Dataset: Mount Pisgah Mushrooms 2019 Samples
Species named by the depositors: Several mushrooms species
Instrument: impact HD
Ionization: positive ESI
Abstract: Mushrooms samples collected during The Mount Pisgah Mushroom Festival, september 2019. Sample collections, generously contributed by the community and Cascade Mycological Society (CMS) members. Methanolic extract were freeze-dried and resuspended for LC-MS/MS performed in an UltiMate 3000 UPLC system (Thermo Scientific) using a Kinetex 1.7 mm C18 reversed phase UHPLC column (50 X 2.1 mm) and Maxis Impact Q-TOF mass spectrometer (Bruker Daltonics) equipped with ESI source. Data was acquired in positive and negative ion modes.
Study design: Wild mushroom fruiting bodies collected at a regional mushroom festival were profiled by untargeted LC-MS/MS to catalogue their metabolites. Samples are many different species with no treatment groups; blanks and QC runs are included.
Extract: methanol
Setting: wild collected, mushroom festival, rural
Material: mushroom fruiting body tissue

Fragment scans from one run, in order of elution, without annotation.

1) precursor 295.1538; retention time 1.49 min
mz,intensity
136.053,999
120.056,222
119.024,180
91.027,113
137.055,61
86.067,44
84.016,44
189.056,40
118.042,37
186.072,31
129.078,30
84.052,29
103.029,29
232.081,24
112.062,23
107.022,22

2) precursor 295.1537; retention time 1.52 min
mz,intensity
136.053,999
120.057,396
119.025,188
84.015,175
91.027,173
130.028,94
86.067,72
189.054,69
137.057,67
147.040,48
188.054,43
107.024,39
110.045,35
131.023,33
166.066,33
72.052,29
103.027,29
120.028,28

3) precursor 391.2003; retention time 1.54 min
mz,intensity
230.124,999
307.153,357
355.177,276
212.112,217
120.056,180
164.086,143
116.046,111
309.169,94
231.126,94
216.105,90
373.190,69
150.070,66
242.087,62
194.101,58
248.134,52
308.157,51
356.182,51
201.105,49

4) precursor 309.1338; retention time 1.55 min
mz,intensity
120.056,999
116.045,116
110.046,105
162.055,93
121.059,90
129.078,84
103.028,66
84.015,62
84.051,55
130.027,44
102.031,31
86.067,31
185.085,28
140.058,26
175.102,26
169.089,21
141.084,21
131.025,20

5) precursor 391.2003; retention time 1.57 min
mz,intensity
230.124,999
307.154,254
355.177,252
212.112,150
164.087,106
120.056,102
116.046,95
231.128,86
86.068,78
242.089,60
373.187,57
159.069,49
216.103,47
309.168,47
150.070,45
201.105,43
308.159,43
337.166,43

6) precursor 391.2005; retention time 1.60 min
mz,intensity
230.123,999
307.154,283
355.178,263
212.111,178
120.056,122
231.127,105
164.087,98
116.045,89
229.138,66
159.070,63
373.187,60
216.104,59
194.099,57
337.169,54
248.135,52
187.068,52
309.169,49
86.068,48

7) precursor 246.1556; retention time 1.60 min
mz,intensity
85.000,999
187.078,100
144.079,86
84.051,64
129.080,51
120.056,50
130.043,41
79.025,39
166.038,36
110.046,32
95.021,31
143.048,31
132.029,30
103.026,30
105.042,29
155.050,29
86.005,27
86.069,26

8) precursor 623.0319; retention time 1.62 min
mz,intensity
623.031,999
540.003,930
477.985,361
558.016,308
393.963,218
475.991,184
455.983,173
413.972,134
415.966,126
541.007,99
331.945,91
289.930,75
351.950,66
457.978,59
353.948,47
291.928,42
125.968,41
395.961,39

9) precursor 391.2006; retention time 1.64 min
mz,intensity
230.123,999
307.155,364
355.178,267
212.110,159
164.087,130
231.125,121
120.056,101
116.047,83
229.137,73
242.087,65
86.067,64
308.155,62
184.078,48
128.082,47
132.058,43
198.094,43
356.182,42
159.070,41

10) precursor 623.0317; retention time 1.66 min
mz,intensity
623.032,999
540.004,823
477.986,350
558.012,272
393.963,147
455.982,147
475.989,145
413.971,126
415.964,105
331.945,86
541.008,76
351.951,63
457.979,61
289.930,46
395.961,43

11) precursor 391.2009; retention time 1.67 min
mz,intensity
230.123,999
307.154,336
355.179,238
212.111,178
164.087,163
231.126,142
120.056,99
116.045,94
308.156,93
373.189,83
248.137,79
229.141,74
356.183,65
129.080,61
187.069,58
86.067,53
213.116,46
183.094,44

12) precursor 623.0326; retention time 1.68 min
mz,intensity
623.031,999
540.004,804
477.986,311
558.016,266
393.964,175
455.982,144
475.988,130
415.966,112
413.971,84
541.005,79
331.944,79
351.952,76
457.979,47
289.932,46
353.947,40
478.987,40

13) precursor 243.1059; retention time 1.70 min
mz,intensity
85.000,999
84.052,149
187.079,144
144.079,105
120.056,75
110.046,70
129.081,68
86.067,63
84.931,62
156.962,58
143.062,53
112.060,52
187.051,50
184.085,47
196.111,44
91.027,44
133.040,43
70.033,41

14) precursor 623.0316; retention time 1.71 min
mz,intensity
623.031,999
540.004,833
477.985,310
558.014,267
475.989,173
393.964,157
455.984,155
413.970,113
415.967,94
541.007,83
331.944,82
351.952,60
457.976,55
289.931,47
478.985,40

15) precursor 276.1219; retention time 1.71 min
mz,intensity
188.052,999
146.038,550
144.059,201
159.070,145
132.058,136
189.056,120
170.039,108
130.042,103
205.081,75
118.041,61
147.042,48
185.082,42
158.066,36
86.070,28
187.071,25
175.098,24
91.025,23
112.064,23

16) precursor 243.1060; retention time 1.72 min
mz,intensity
85.000,999
86.068,143
187.078,109
144.080,90
84.052,81
243.107,56
110.045,53
103.030,49
91.025,47
120.061,44
135.065,40
231.045,36
168.089,36
224.140,35
134.046,33

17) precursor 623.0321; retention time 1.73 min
mz,intensity
623.032,999
540.003,889
477.985,351
558.015,325
475.989,211
393.964,184
455.982,162
415.967,131
413.970,112
331.943,112
541.006,103
351.950,79
289.930,58
353.947,47
457.979,45
395.961,45
287.936,41
290.914,41

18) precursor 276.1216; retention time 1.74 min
mz,intensity
188.053,999
146.039,717
159.071,260
144.059,154
189.054,134
142.043,97
132.059,82
120.057,76
84.052,74
130.041,74
170.041,68
147.040,68
118.040,62
205.080,56
110.045,51
144.041,38
107.024,36
112.062,36

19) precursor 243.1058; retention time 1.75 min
mz,intensity
85.000,999
187.080,170
86.069,116
84.053,81
144.080,76
70.034,47
129.078,40
130.062,31
129.054,29
147.091,23
102.066,22

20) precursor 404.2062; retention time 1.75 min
mz,intensity
291.118,999
404.207,452
175.099,450
292.123,205
288.192,166
134.022,150
86.068,145
228.082,144
238.065,138
162.058,132
195.060,131
129.078,121
143.098,116
345.156,112
299.145,111
95.034,108
112.063,99
271.168,91

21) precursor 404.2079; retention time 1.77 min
mz,intensity
291.118,999
404.209,453
175.101,302
70.035,161
229.141,154
288.196,153
120.056,151
86.068,142
292.121,131
271.162,123
112.062,117
232.066,116
134.022,105
345.158,104
162.056,97
143.096,94
299.150,92
129.078,91

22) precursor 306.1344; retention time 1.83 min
mz,intensity
188.053,999
146.037,513
159.071,193
120.056,179
189.054,122
215.097,103
136.054,94
130.042,92
144.059,91
205.081,89
86.066,76
116.049,76
245.074,76
145.061,68
84.053,63
132.058,62
127.063,61
110.044,59

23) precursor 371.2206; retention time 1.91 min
mz,intensity
129.079,999
178.053,583
240.119,231
238.078,190
84.052,173
155.060,117
222.107,109
130.085,96
127.063,88
120.056,87
86.069,85
371.224,81
223.093,66
70.034,66
258.132,64
84.014,54
195.097,53
139.064,52

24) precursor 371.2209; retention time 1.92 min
mz,intensity
129.079,999
178.053,404
240.118,186
84.053,180
238.079,151
130.081,133
258.133,102
229.138,95
222.109,92
155.060,87
371.224,82
110.045,71
86.068,64
70.036,61
139.063,55
195.093,52
127.063,46
179.058,44

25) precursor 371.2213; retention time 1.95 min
mz,intensity
129.079,999
84.052,272
240.120,177
178.054,113
86.068,111
222.107,85
155.061,83
110.045,78
258.131,72
130.082,70
116.046,65
371.217,61
127.062,52
229.139,45
270.167,41
139.064,40
223.093,39
195.095,39

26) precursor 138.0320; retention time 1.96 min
mz,intensity
92.021,999
120.019,883
65.008,206
121.022,119
110.030,46
93.024,44
66.009,40

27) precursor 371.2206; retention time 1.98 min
mz,intensity
129.079,999
240.119,185
84.053,146
371.222,115
127.063,105
86.069,103
70.034,93
155.060,85
116.047,84
201.105,79
139.065,67
84.015,65
195.093,64
229.135,63
157.113,61
120.057,59
258.132,55
178.056,52

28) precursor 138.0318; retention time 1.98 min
mz,intensity
92.021,999
120.019,826
65.007,253
121.024,145
93.026,63

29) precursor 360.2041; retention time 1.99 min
mz,intensity
86.068,999
102.027,280
129.078,252
199.163,247
173.107,198
185.144,185
183.096,178
341.105,137
197.110,127
84.016,118
118.059,115
70.034,108
187.060,92
110.045,91
144.054,91
185.108,86
157.115,85
116.044,80

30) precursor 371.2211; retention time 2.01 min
mz,intensity
129.078,999
86.068,338
155.060,271
240.119,270
84.052,259
229.137,198
269.116,181
127.065,178
157.112,162
201.106,150
110.046,149
187.090,149
209.111,148
251.105,124
115.063,120
116.047,116
371.220,115
173.111,113

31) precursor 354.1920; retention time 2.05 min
mz,intensity
136.064,999
182.074,999
129.078,280
178.053,277
95.058,213
166.040,178
197.114,130
110.046,128
120.055,126
188.053,120
238.079,116
183.077,114
144.056,98
86.070,97
303.138,89
251.161,80
288.119,79
141.068,78

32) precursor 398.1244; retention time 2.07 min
mz,intensity
266.075,999
188.039,442
220.067,159
136.039,152
192.032,144
267.076,130
234.047,123
129.078,74
116.045,56
157.113,55
86.068,50
189.041,48
70.035,42
286.137,41
398.124,41
110.047,30
268.079,28
248.064,28

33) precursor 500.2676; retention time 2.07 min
mz,intensity
201.107,999
143.096,445
129.079,443
171.093,352
240.120,276
70.034,243
209.073,240
141.079,223
217.102,220
162.054,184
169.078,179
339.193,171
213.114,165
185.074,153
199.087,150
110.044,145
211.130,141
258.130,140

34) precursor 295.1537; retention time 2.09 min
mz,intensity
136.053,999
119.025,173
91.027,114
137.058,52
129.077,42
110.045,33
120.055,27
84.052,25
86.067,24
120.028,21
118.042,21

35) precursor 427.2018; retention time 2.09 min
mz,intensity
343.156,999
216.107,780
150.069,698
327.127,370
157.113,272
344.160,265
198.096,254
116.044,230
215.123,227
244.082,205
151.072,185
391.178,176
180.083,176
227.087,150
373.167,147
182.098,146
309.118,143
166.067,134

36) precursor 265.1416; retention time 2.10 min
mz,intensity
120.056,999
72.050,205
116.046,127
166.065,86
70.034,86
121.059,85
103.029,62
86.068,43
129.079,34
188.038,30
110.047,27
84.051,22
146.038,21

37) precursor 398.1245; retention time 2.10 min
mz,intensity
266.075,999
188.039,531
220.066,208
136.039,171
234.049,142
267.078,136
192.033,129
129.079,71
189.040,60
116.044,49
187.125,44
148.041,37
157.113,35
70.035,34
86.067,33
229.142,25
187.089,25
120.056,22

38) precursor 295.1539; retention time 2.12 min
mz,intensity
136.053,999
119.024,189
91.026,165
137.056,48
129.078,24
120.027,23
86.068,21

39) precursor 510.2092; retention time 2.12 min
mz,intensity
145.039,999
177.014,357
130.027,329
199.054,310
274.091,164
99.028,162
195.026,138
256.079,128
177.998,118
181.043,106
153.045,97
306.065,85
278.129,79
288.056,75
381.162,62
146.041,62
127.027,60
508.236,59

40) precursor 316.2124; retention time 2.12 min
mz,intensity
171.129,999
72.051,887
86.068,664
173.109,608
217.140,296
129.079,295
116.046,262
175.101,262
110.045,233
120.057,204
128.083,202
185.030,184
84.053,150
136.053,147
84.016,140
197.109,124
112.062,118
169.061,112

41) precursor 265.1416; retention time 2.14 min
mz,intensity
120.056,999
72.050,339
166.066,141
116.045,89
103.027,78
121.059,75
70.034,48
193.154,27
73.054,23
110.046,21
149.040,21
167.068,20

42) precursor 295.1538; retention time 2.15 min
mz,intensity
136.053,999
119.024,202
91.026,140
137.056,55
129.069,37
111.054,29
83.057,27
86.069,26
121.041,25

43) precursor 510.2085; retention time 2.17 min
mz,intensity
145.039,999
177.014,429
130.026,411
199.054,367
99.029,212
256.079,159
274.091,139
177.998,136
153.045,121
181.042,119
195.025,116
278.131,104
127.027,79
146.042,77
306.064,70
381.163,61
288.054,61
149.016,48

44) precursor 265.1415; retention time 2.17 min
mz,intensity
120.057,999
72.050,187
116.046,158
166.066,97
103.028,84
70.034,81
121.061,51
175.097,32
129.079,30
86.068,27
136.037,24
131.023,24
84.053,22
93.042,22
203.042,22
107.022,21

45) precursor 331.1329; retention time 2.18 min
mz,intensity
203.042,999
221.053,690
185.030,634
110.045,477
167.017,280
86.068,251
129.078,193
116.048,116
70.034,104
144.043,94
84.052,91
123.056,89
120.056,83
143.097,81
168.118,72
136.054,70
212.112,66
84.017,59

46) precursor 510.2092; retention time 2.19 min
mz,intensity
145.039,999
130.026,428
177.014,359
199.053,309
99.029,211
256.078,135
153.044,119
274.091,111
127.027,106
181.041,106
195.025,103
278.132,92
146.042,86
177.999,79
213.107,70
279.123,66
136.053,57
381.160,57

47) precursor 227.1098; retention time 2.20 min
mz,intensity
227.109,999
221.055,108
203.041,107
110.046,88
185.030,59
129.078,52
119.060,50
167.018,35
147.094,35
86.066,34
197.087,34
127.009,31
105.044,29
146.993,29
70.034,29
84.052,29
166.103,29
94.024,28

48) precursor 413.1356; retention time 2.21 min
mz,intensity
136.039,999
162.021,735
281.087,347
137.041,91
163.023,78
116.045,56
120.040,46
86.068,40
282.089,38
201.107,33
110.045,30
129.078,30
213.106,29
229.102,29
119.011,25
187.088,21
102.028,20

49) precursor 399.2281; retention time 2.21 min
mz,intensity
286.139,999
399.228,549
209.076,232
268.127,135
287.140,127
251.099,123
115.062,122
181.079,97
116.046,75
86.067,74
269.111,73
132.078,71
227.086,68
84.016,67
240.130,65
70.035,62
226.103,59
112.061,55

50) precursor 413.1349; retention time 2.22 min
mz,intensity
136.039,999
162.021,649
281.087,249
137.041,86
116.046,75
110.045,65
86.068,59
70.034,51
129.079,50
163.024,50
120.042,47
143.096,35
282.088,32
84.052,31
411.210,30
72.050,26
173.111,25
229.102,24

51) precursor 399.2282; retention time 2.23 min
mz,intensity
286.139,999
399.228,658
129.079,223
209.077,205
116.046,197
110.046,195
86.069,185
187.089,178
70.035,159
287.141,157
115.061,153
251.099,145
84.016,142
181.077,138
112.061,133
268.125,122
240.131,121
227.090,116

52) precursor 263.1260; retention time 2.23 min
mz,intensity
120.056,999
116.046,264
70.035,108
103.027,94
121.058,82
86.068,47
110.045,39
129.080,35
112.062,26
117.048,25
84.052,24
93.042,23
72.051,20

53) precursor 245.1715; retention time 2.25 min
mz,intensity
86.068,999
120.057,244
84.052,176
85.000,152
129.078,109
70.034,98
103.027,78
136.038,62
132.080,57
87.072,50
110.046,42
112.062,41
201.105,40
175.097,32
142.062,32
172.091,28
155.099,26
84.013,25

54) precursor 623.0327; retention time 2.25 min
mz,intensity
623.031,999
540.004,785
477.986,319
558.016,277
475.989,174
393.964,157
455.984,142
415.966,123
413.970,100
541.005,92
331.945,86
351.950,69
289.930,59
457.979,49
290.916,40

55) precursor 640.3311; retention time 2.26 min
mz,intensity
201.106,999
298.129,962
169.077,577
440.209,311
498.252,257
141.080,195
369.169,161
240.119,154
299.133,131
270.133,114
311.161,112
412.211,105
202.109,99
330.156,85
441.215,84
499.255,69
70.034,67
209.077,61

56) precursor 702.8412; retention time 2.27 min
mz,intensity
702.840,999
129.079,227
629.804,125
630.305,87
620.800,69
580.804,51
621.301,48
84.052,48
346.201,48
283.129,46
226.102,44
244.114,41
694.335,35
658.315,34
630.808,33
658.818,32
581.304,31
693.835,30

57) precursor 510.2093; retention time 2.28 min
mz,intensity
145.039,999
177.014,347
199.054,311
130.027,286
99.029,198
274.091,139
195.025,115
177.998,111
256.079,92
153.044,88
127.026,79
181.042,75
278.129,70
288.053,53
146.041,53
306.065,47
217.070,43
381.161,41

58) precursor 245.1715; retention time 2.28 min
mz,intensity
86.068,999
84.052,171
129.079,153
85.001,92
120.056,88
103.029,61
87.071,61
132.078,54
70.035,50
201.106,35
112.061,35
169.117,35
192.963,27
130.041,26
225.150,25
69.040,25
170.041,25
155.093,24

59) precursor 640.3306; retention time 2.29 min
mz,intensity
201.106,999
298.129,855
169.078,471
440.209,233
498.254,226
141.080,208
240.120,151
369.169,141
299.131,117
412.211,107
441.213,99
202.110,84
209.074,83
311.163,83
70.035,83
330.154,68
129.080,67
201.072,64

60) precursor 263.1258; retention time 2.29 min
mz,intensity
120.056,999
116.046,230
103.028,101
70.035,65
86.068,47
121.060,47
129.079,40
174.951,40
192.961,30
84.053,29
210.974,28
93.043,23
110.046,22

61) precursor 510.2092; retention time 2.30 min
mz,intensity
145.038,999
130.027,402
177.014,397
199.054,354
99.028,218
274.091,143
136.053,143
213.107,132
153.044,120
177.998,118
181.041,110
129.079,109
256.079,104
195.026,104
127.027,94
84.016,73
310.166,71
306.062,62

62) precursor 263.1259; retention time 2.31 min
mz,intensity
120.056,999
116.046,268
103.028,123
121.059,75
70.035,64
174.952,54
192.963,47
189.000,33
86.068,31
84.052,28
210.974,27
93.042,22
207.014,22

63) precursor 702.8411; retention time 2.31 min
mz,intensity
702.840,999
129.079,361
700.385,186
629.808,182
443.212,146
226.103,119
213.104,102
644.009,99
301.141,95
630.309,89
244.115,88
259.115,86
504.275,81
580.801,80
620.798,79
574.269,77
658.313,77
130.027,72

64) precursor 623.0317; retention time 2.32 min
mz,intensity
623.032,999
540.004,842
477.986,282
558.015,267
475.989,179
393.964,172
455.984,149
413.972,107
415.967,106
541.007,89
331.944,86
351.951,57
457.981,52
289.932,46
290.916,44

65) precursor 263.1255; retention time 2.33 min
mz,intensity
120.056,999
116.046,253
103.028,125
121.060,78
70.035,60
174.951,45
192.962,38
210.974,31

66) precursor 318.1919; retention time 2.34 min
mz,intensity
159.092,999
114.066,144
72.051,139
86.068,133
160.096,76
120.056,51
110.045,39
129.079,39
102.065,35
87.027,34
84.052,28
187.089,27
70.035,24
136.053,24
173.107,23
132.080,22

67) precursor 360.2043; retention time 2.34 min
mz,intensity
201.106,999
183.094,880
156.081,242
132.078,225
102.028,203
138.069,196
72.050,188
84.016,176
86.068,171
129.078,118
202.109,92
110.046,81
184.098,68
120.056,64
211.091,56
155.097,56
84.052,46
185.146,45

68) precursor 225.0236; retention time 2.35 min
mz,intensity
179.015,999
206.100,570
189.005,411
151.017,406
178.103,296
109.027,272
108.018,249
133.005,249
135.021,248
136.052,236
127.010,228
207.011,226
137.000,188
109.003,159
91.027,130
161.003,129
207.102,124
188.088,100

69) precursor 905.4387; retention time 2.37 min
mz,intensity
905.437,999
661.363,77
662.366,39
903.410,26
661.276,24
902.480,24
559.246,22
460.200,20
413.174,20
903.472,17
902.401,17
643.265,17
116.045,16
663.361,15
171.092,15
792.356,14
774.372,13
524.204,13

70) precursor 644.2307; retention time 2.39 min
mz,intensity
244.067,999
262.079,658
138.032,497
204.070,488
168.046,294
162.035,284
226.056,254
198.058,210
186.058,194
447.154,171
184.042,131
126.031,130
245.070,123
465.168,103
196.043,103
222.081,96
134.037,87
644.230,84

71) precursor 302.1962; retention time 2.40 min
mz,intensity
143.096,999
129.079,636
86.068,630
110.045,569
72.051,527
120.057,413
84.052,348
70.035,280
136.054,206
141.080,191
156.058,182
175.099,180
84.016,154
132.080,142
157.112,139
183.131,123
130.064,116
187.088,114

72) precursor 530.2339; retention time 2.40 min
mz,intensity
288.192,999
172.088,689
243.083,677
271.164,385
201.106,328
102.028,290
114.030,206
129.079,177
183.094,157
289.194,157
110.046,150
130.063,141
187.088,135
173.108,124
86.068,122
136.052,119
70.035,115
244.086,112

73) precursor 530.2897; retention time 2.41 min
mz,intensity
530.290,999
288.191,380
243.083,256
172.089,250
201.106,171
102.028,156
271.164,142
199.126,113
171.129,101
187.089,93
129.078,91
114.029,89
86.068,86
183.094,68
130.062,68
171.093,63
110.046,62
169.112,61

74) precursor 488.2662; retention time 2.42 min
mz,intensity
201.106,999
86.068,963
199.163,911
162.056,564
129.078,411
116.046,406
173.108,373
229.103,368
171.093,335
136.053,316
185.146,308
173.037,289
70.034,258
144.043,252
215.123,243
110.046,242
159.057,228
227.159,225
